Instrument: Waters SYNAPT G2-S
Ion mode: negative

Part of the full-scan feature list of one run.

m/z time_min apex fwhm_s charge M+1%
724.454 16.73 6.1e2 382 - -
935.771 16.73 4.9e2 29 - -
937.553 16.73 4.6e2 111 1 85
310.923 16.78 7.8e2 160 - -
904.759 16.78 6.1e2 15 - -
405.253 16.78 5.3e2 191 - -
158.984 16.83 9.5e3 232 1 14
294.948 16.83 5.2e3 197 - -
877.594 16.83 2.9e3 101 1 74
200.969 16.83 1.5e3 200 - -
714.426 16.83 1.2e3 434 - -
297.241 16.83 1.1e3 370 - -
950.794 16.83 1.0e3 11 - -
277.144 16.83 8.9e2 238 - -
315.177 16.83 6.2e2 294 - -
832.596 16.83 5.9e2 78 - -
395.233 16.83 5.9e2 229 - -
281.175 16.83 5.8e2 247 - -
544.282 16.83 5.4e2 127 - -
129.986 16.83 5.2e2 312 - -
920.637 16.88 2.3e3 92 - -
154.983 16.88 2.1e3 213 - -
236.911 16.88 1.9e3 200 - -
976.807 16.88 1.1e3 23 1 82
137.045 16.88 9.0e2 338 - -
263.166 16.88 7.0e2 312 - -
250.963 16.88 6.6e2 209 - -
966.782 16.88 6.4e2 23 - -
487.280 16.88 5.5e2 87 - -
104.965 16.88 5.2e2 277 - -
918.773 16.88 4.9e2 23 - -
292.945 16.88 4.6e2 49 - -
128.046 16.96 7.3e2 353 - -
401.111 16.96 6.9e2 70 - -
964.806 16.96 6.4e2 11 - -
237.114 16.96 6.3e2 282 - -
873.636 16.96 5.8e2 122 1 88
270.209 16.96 5.5e2 264 - -
723.451 17.01 1.4e3 428 - -
987.707 17.01 1.0e3 128 - -
990.818 17.01 6.1e2 24 - -
932.788 17.06 1.2e3 12 1 68
267.146 17.06 5.3e2 283 - -
479.352 17.06 4.6e2 177 - -
978.817 17.11 9.6e2 26 - -
431.171 17.11 5.8e2 297 - -
156.990 17.11 5.8e2 206 - -
230.991 17.11 4.8e2 261 - -
919.635 17.16 3.2e3 92 - -
310.171 17.16 1.0e3 248 - -
946.801 17.16 7.7e2 15 - -
1004.834 17.16 6.6e2 26 - -
922.636 17.16 5.4e2 124 - -
193.166 17.16 5.2e2 229 - -
921.637 17.21 1.3e3 84 1 38
291.158 17.21 6.4e2 358 - -
292.949 17.21 5.5e2 18 - -
992.833 17.21 4.6e2 29 - -
337.232 17.26 6.0e2 276 - -
353.133 17.26 4.8e2 405 - -
960.815 17.31 8.5e2 20 - -
639.408 17.31 5.0e2 35 - -
989.707 17.31 5.0e2 105 1 54
988.843 17.54 6.8e2 14 - -
219.107 17.54 6.8e2 323 - -
367.348 17.59 6.1e2 180 - -
1034.873 17.59 5.5e2 26 1 81
253.146 17.59 5.2e2 302 - -
1102.781 17.64 1.2e3 101 - -
327.176 17.64 7.8e2 163 - -
142.990 17.64 5.8e2 191 - -
285.206 17.64 5.0e2 318 - -
137.034 17.69 2.0e3 312 - -
1048.889 17.69 6.8e2 18 - -
242.179 17.74 1.9e3 358 1 18
283.190 17.74 5.9e2 315 - -
1016.869 17.74 5.4e2 15 - -
295.175 17.74 4.9e2 87 - -
1059.736 17.79 8.1e2 105 1 81
1062.902 17.79 7.4e2 23 1 85
194.089 17.79 5.2e2 382 - -
198.974 17.79 4.5e2 191 - -
136.901 17.84 6.5e2 213 - -
839.418 17.84 6.4e2 312 - -
180.998 17.84 5.6e2 358 - -
295.181 17.84 5.3e2 125 - -
335.218 17.92 7.4e2 373 - -
1103.781 17.92 6.9e2 119 - -
791.430 17.92 6.3e2 318 - -
716.424 17.97 4.6e2 186 - -
473.261 18.02 7.5e2 213 - -
295.153 18.02 4.5e2 96 - -
202.036 18.07 7.1e2 238 - -
295.225 18.07 7.0e2 286 - -
1101.778 18.12 1.3e3 104 - -
1076.920 18.12 5.6e2 26 - -
637.548 18.17 4.6e2 122 - -
264.161 18.22 1.1e3 373 - -
229.094 18.22 7.2e2 280 - -
311.219 18.22 4.7e2 356 - -
241.147 18.27 7.2e2 352 - -
379.258 18.33 1.2e3 361 - -
297.018 18.33 5.9e2 174 - -
307.153 18.40 7.8e2 376 - -
806.573 18.40 5.1e2 26 - -
311.182 18.40 4.8e2 26 - -
143.998 18.40 4.6e2 335 - -
266.151 18.50 1.4e3 376 - -
166.107 18.50 8.5e2 402 - -
118.935 18.50 7.6e2 168 - -
267.145 18.50 5.7e2 119 - -
295.176 18.56 4.7e2 38 - -
441.283 18.61 5.8e2 203 - -
397.213 18.61 5.6e2 373 - -
505.310 18.61 5.4e2 165 - -
250.147 18.61 5.4e2 78 - -
292.946 18.61 5.1e2 98 - -
179.079 18.66 7.3e2 292 - -
121.040 18.66 6.2e2 347 - -
200.864 18.66 5.9e2 180 - -
230.990 18.66 5.2e2 107 - -
249.152 18.71 6.9e2 358 - -
340.933 18.71 5.4e2 203 - -
173.090 18.76 5.3e2 232 - -
950.595 18.81 6.8e2 279 - -
277.181 18.81 4.8e2 359 - -
296.888 18.89 9.7e2 148 - -
230.903 18.89 5.0e2 110 - -
139.017 18.99 3.7e3 367 - -
465.284 18.99 1.9e3 102 1 37
509.121 18.99 5.0e2 207 - -
265.148 19.04 9.5e3 373 - -
134.905 19.04 1.6e3 265 - -
161.901 19.04 5.6e2 133 - -
695.498 19.04 5.2e2 82 - -
207.145 19.09 1.1e3 332 - -
333.129 19.09 6.9e2 338 - -
212.916 19.09 5.8e2 79 - -
343.205 19.09 4.8e2 363 - -
228.907 19.14 8.8e2 168 - -
229.148 19.14 4.6e2 32 - -
337.198 19.19 9.2e2 384 - -
195.145 19.19 5.7e2 379 - -
788.915 19.19 5.5e2 73 - -
349.196 19.19 4.9e2 194 - -
198.948 19.24 1.3e3 61 - -
159.903 19.24 1.0e3 116 - -
160.901 19.24 1.0e3 156 - -
203.947 19.24 8.3e2 66 - -
164.903 19.24 6.2e2 72 - -
298.884 19.24 5.6e2 194 - -
204.946 19.29 1.9e3 84 - -
102.968 19.29 1.5e3 229 - -
162.901 19.29 1.5e3 136 - -
201.946 19.29 1.1e3 113 - -
202.945 19.29 1.1e3 98 - -
170.952 19.29 9.9e2 197 - -
578.834 19.29 9.2e2 23 - -
200.946 19.29 9.0e2 58 - -
231.935 19.29 8.2e2 174 - -
308.912 19.29 8.2e2 110 - -
510.856 19.29 7.7e2 46 - -
206.948 19.29 7.5e2 101 - -
158.901 19.29 7.3e2 119 - -
376.893 19.29 6.0e2 20 - -
190.895 19.29 4.8e2 107 - -
316.943 19.37 8.0e3 17 1 4
384.923 19.37 4.2e3 17 - -
452.903 19.37 2.9e3 17 - -
238.934 19.37 2.7e3 180 - -
306.915 19.37 2.2e3 145 - -
520.883 19.37 1.9e3 17 - -
588.860 19.37 1.6e3 14 - -
374.896 19.37 1.4e3 104 - -
536.854 19.37 1.3e3 17 - -
442.876 19.37 1.1e3 46 - -
468.876 19.37 1.0e3 17 - -
240.931 19.37 9.7e2 96 - -
604.835 19.37 8.0e2 17 - -
264.935 19.37 7.6e2 17 - -
400.896 19.37 7.5e2 17 - -
656.841 19.37 6.6e2 14 - -
646.814 19.37 5.6e2 20 - -
367.897 19.37 5.2e2 35 - -
526.827 19.37 4.7e2 32 - -
248.962 19.42 1.3e4 20 1 5
112.997 19.42 1.2e4 222 1 3
180.980 19.42 4.9e3 17 - -
292.984 19.42 1.0e3 20 - -
332.916 19.42 9.3e2 17 - -
310.926 19.42 9.3e2 23 - -
360.965 19.42 5.3e2 20 - -
672.811 19.42 5.1e2 14 - -
378.907 19.47 1.1e3 17 - -
226.969 19.47 9.5e2 20 - -
157.020 19.47 8.7e2 49 - -
362.930 19.47 6.0e2 12 - -
160.984 19.47 5.5e2 18 - -
173.038 19.52 9.5e2 18 - -
130.994 19.52 5.2e2 21 - -
